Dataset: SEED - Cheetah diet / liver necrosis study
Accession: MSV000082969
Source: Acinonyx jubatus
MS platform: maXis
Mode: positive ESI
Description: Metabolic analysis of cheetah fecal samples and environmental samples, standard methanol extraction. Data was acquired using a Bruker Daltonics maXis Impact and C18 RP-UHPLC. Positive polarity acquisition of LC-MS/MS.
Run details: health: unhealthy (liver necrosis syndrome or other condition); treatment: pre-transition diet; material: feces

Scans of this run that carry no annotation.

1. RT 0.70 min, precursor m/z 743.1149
  Ion m/z       int
-------------------
 105.0697      17.9
 122.0954      21.4
 622.0297     100.0
 623.0309      22.6
 644.0120      12.5

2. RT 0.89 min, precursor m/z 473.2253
  Ion m/z       int
-------------------
 116.0701      14.0
 122.0590       5.2
 161.0714       6.4
 195.0763      72.9
 196.0811       7.6
 213.0876       4.6
 223.0721     100.0
 224.0721      17.6
 232.1423       9.5
 294.1436      13.8
 322.1412       8.8

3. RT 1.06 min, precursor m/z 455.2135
  Ion m/z       int
-------------------
 116.0718       6.1
 136.0734       7.7
 195.0781      78.9
 196.0780       8.7
 223.0723     100.0
 224.0794      17.8
 284.1175       5.5
 294.1442       8.7

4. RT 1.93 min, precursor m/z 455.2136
  Ion m/z       int
-------------------
 116.0705       7.6
 195.0769      56.0
 196.0782       4.9
 223.0716     100.0
 224.0735      12.6
 232.1446       4.5
 294.1448      14.9
 322.1396       9.5

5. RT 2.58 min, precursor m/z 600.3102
  Ion m/z       int
-------------------
  86.0966      32.9
  87.0561       5.0
 143.1162      32.0
 157.1331     100.0
 158.0911       5.6
 158.1359       5.8
 171.1121      14.3
 173.0935       8.8
 175.1176      13.1
 185.1274      49.7
 186.0857      10.3
 186.1313       7.1
 242.1493      57.2
 243.1519       8.0
 285.1547      15.3
 311.1722       5.0
 327.2378      10.5
 400.1953       6.9
 417.2206      10.6
 424.2585       5.5
 531.2672      14.7
 532.2639       9.2

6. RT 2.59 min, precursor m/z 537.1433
  Ion m/z       int
-------------------
 205.0166      82.4
 206.0203       7.7
 223.0273     100.0
 224.0291      10.7
 241.0385      79.0
 242.0405       6.3
 259.0502      13.4
 371.0795      58.8
 372.0819      12.9
 389.0920      10.2

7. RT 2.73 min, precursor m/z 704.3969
  Ion m/z       int
-------------------
  86.0963       6.8
 116.0714       6.2
 143.0802       6.1
 173.0939       7.4
 177.0546       7.2
 317.1915       6.1
 345.1927      27.4
 346.1897       9.0
 373.1881      82.2
 374.1888      24.9
 427.2356       7.5
 444.2615      65.5
 445.2629      36.3
 472.2563     100.0
 473.2599      45.0
 490.2664      25.5
 491.2669       9.3
 571.3206      62.0
 572.3193      15.8
 589.3322      12.1
 590.3323       5.6
 644.0053       5.8

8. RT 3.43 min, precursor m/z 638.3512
  Ion m/z       int
-------------------
 147.0433       7.9
 175.0390      33.2
 176.0418       7.0
 181.0489      10.7
 207.0646     100.0
 208.0696      10.0

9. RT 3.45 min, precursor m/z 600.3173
  Ion m/z       int
-------------------
  86.0971      10.2
 101.0717       9.8
 185.0566      10.0
 185.0906      12.0
 187.1448      22.6
 202.0808      13.2
 213.0509      11.7
 216.0979      28.1
 228.1341      19.4
 229.1203      15.3
 230.0766     100.0
 231.0798      11.7
 295.1388      12.6
 301.1516      10.2
 313.1507      11.9
 316.1478       9.7
 329.1447      33.4
 329.1810       9.5
 330.1517       9.1
 413.2033      10.3
 430.2295      33.6
 442.2299       9.4

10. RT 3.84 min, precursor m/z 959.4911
  Ion m/z       int
-------------------
  70.0631       4.1
  86.0956       4.6
 173.0936       6.6
 185.0909       4.9
 216.0971       7.9
 228.1319      10.8
 229.1217       7.3
 234.1245       4.8
 246.1457      12.2
 262.1208       6.6
 295.1413      13.2
 313.1495      11.9
 333.1775       7.6
 375.2027       6.6
 412.2170       6.1
 413.2084       6.6
 430.2282     100.0
 431.2327      21.6
 446.2374       5.9
 543.3118      10.9
 758.4048       5.2
 913.3843       4.4

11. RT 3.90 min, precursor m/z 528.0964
  Ion m/z       int
-------------------
 255.0651      10.7
 274.0378       8.3
 277.0463     100.0
 278.0508      11.6
 283.0449      10.3
 295.0547       4.3

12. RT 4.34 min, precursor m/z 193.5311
  Ion m/z       int
-------------------
 107.0481     100.0
 127.0117      13.7
 135.0427      79.5
 136.0152      27.6
 141.0691      25.4
 145.0225      43.6
 150.0441      15.3
 152.0113      14.2
 152.0617      22.4
 154.0261      17.1
 155.0063      24.0
 159.0191      87.5
 164.0137      17.8
 168.0252      18.7
 168.0569      44.3
 169.0651      47.1
 173.0166      86.1
 179.0501      29.7
 182.0244      66.2

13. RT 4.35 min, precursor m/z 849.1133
  Ion m/z       int
-------------------
 271.0604      97.8
 272.0640      17.1
 309.0070      18.3
 327.0182      24.7
 345.0295      40.4
 346.0299       4.9
 363.0393      47.1
 364.0436       6.9
 444.5405       4.5
 464.2835      24.4
 465.2853       8.1
 565.0690       5.8
 579.0612     100.0
 580.0632      34.1
 581.0684       6.2
 597.0714      67.4
 598.0719      21.9
 599.0688       4.8

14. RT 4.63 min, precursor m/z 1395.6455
  Ion m/z       int
-------------------
 109.0275      34.0
 127.0398      10.9
 141.0181       8.0
 145.0491      15.0
 163.0605      23.6
 169.0502     100.0
 177.0375       6.7
 201.1609       8.9
 211.0589       8.3
 229.0715      53.7
 283.0811       7.0
 289.0905      40.7
 290.0962      14.2
 301.0852       7.0
 421.1294      13.7
 421.3413      27.9
 422.3446       7.9
 439.3582      46.5
 440.3597      17.2
 457.3703      29.2
 597.3792       7.2
 615.3896      13.1

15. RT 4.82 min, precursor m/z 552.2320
  Ion m/z       int
-------------------
 107.0855       5.8
 136.9228       5.3
 147.1190       5.4
 201.1635       8.0
 393.2106       6.3
 395.2263      89.1
 396.2325      21.2
 411.2190      16.0
 413.2373     100.0
 414.2383      23.9
 415.2453       8.3
 429.2357       6.0
 431.2498      40.5
 432.2510       9.8
 493.1924      75.9
 494.1974      29.2
 495.1937      10.6
 511.2032      64.8
 512.2095      19.3
 513.2028       8.4
 529.2144       6.3
 550.3474       4.9

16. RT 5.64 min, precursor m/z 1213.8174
  Ion m/z       int
-------------------
 435.2498       8.7
 819.5085     100.0
 820.5123      85.4
 821.5186      40.8
 822.5228      13.5
 823.5134       5.1
 825.5248       8.6
 826.5250       4.6
 837.5197       6.0

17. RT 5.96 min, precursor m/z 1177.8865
  Ion m/z       int
-------------------
 339.2691       6.4
 357.2796     100.0
 358.2827      29.2
 375.2898      21.3
 376.2934       5.8
 785.5934      19.2
 786.5970      10.6

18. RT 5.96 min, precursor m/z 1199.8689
  Ion m/z       int
-------------------
 415.2829     100.0
 416.2864      26.6
 417.2892       4.3
 433.2934      13.5
 807.5756      19.9
 808.5787      10.5

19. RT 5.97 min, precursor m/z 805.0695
  Ion m/z       int
-------------------
 357.2795      29.5
 358.2827       7.6
 415.2826     100.0
 416.2862      20.2
 433.2932      13.3
 608.4194       6.1
 608.9222       4.4

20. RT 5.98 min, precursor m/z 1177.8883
  Ion m/z       int
-------------------
 339.2689      11.1
 357.2799     100.0
 358.2831      46.6
 359.2861       5.9
 375.2902      30.8
 376.2934       8.1
 767.5835       4.8
 785.5941      24.1
 786.5974      13.1

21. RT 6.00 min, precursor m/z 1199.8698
  Ion m/z       int
-------------------
 413.2673       9.9
 415.2829     100.0
 416.2859      26.1
 417.2889       4.2
 433.2935      13.3
 807.5757      19.5
 808.5787      10.4

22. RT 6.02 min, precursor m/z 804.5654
  Ion m/z       int
-------------------
 357.2796      15.1
 358.2834       4.6
 413.2669     100.0
 414.2698      25.1
 415.2816      36.3
 416.2853       6.8
 433.2937       5.5

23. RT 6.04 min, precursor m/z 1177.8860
  Ion m/z       int
-------------------
 339.2668      10.6
 355.2619       5.5
 357.2790     100.0
 358.2828      27.1
 375.2908      15.5
 376.2934       4.8
 785.5909       9.7
 786.6034       5.8

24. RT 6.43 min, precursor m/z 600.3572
  Ion m/z       int
-------------------
 163.1464       4.4
 559.3283      35.3
 560.3383      19.1
 577.3417     100.0
 578.3423      29.3
 579.3511       7.6
 595.3503      42.1
 596.3538       9.4

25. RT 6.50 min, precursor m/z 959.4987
  Ion m/z       int
-------------------
 127.0387       5.7
 229.0703       3.2
 957.4798       3.9
 959.5027     100.0

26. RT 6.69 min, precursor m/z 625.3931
  Ion m/z       int
-------------------
 540.0048      12.9
 558.0186       4.7
 622.0287     100.0
 623.0307      26.5
 625.3919       5.8

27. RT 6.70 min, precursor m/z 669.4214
  Ion m/z       int
-------------------
 622.0305      23.2
 623.0325       5.9
 669.4210     100.0

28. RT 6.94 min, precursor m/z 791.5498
  Ion m/z       int
-------------------
 397.2303       5.8
 415.2518      38.1
 416.2594      14.2
 433.2624      65.9
 434.2657      16.5
 451.2736     100.0
 452.2767      26.9
 791.5476      55.1

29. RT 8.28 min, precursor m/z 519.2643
  Ion m/z       int
-------------------
 307.1089       8.5
 363.1736      11.5
 364.1747       4.2
 517.3704       3.9
 519.2637     100.0

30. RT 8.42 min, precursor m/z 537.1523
  Ion m/z       int
-------------------
  73.0470      13.5
 207.0319      12.3
 223.0629      37.9
 224.0644       7.5
 225.0446      37.4
 226.0461       7.8
 256.2645       5.9
 266.9997      23.4
 268.9784       7.3
 281.0485      16.1
 282.0508       7.6
 285.0100      55.7
 286.0108      19.2
 287.0062       9.9
 299.0619      40.8
 300.0648       8.2
 301.0582       8.5
 355.0700     100.0
 356.0710      23.7
 357.0709      16.5
 371.1012       8.4
 372.1005       7.9
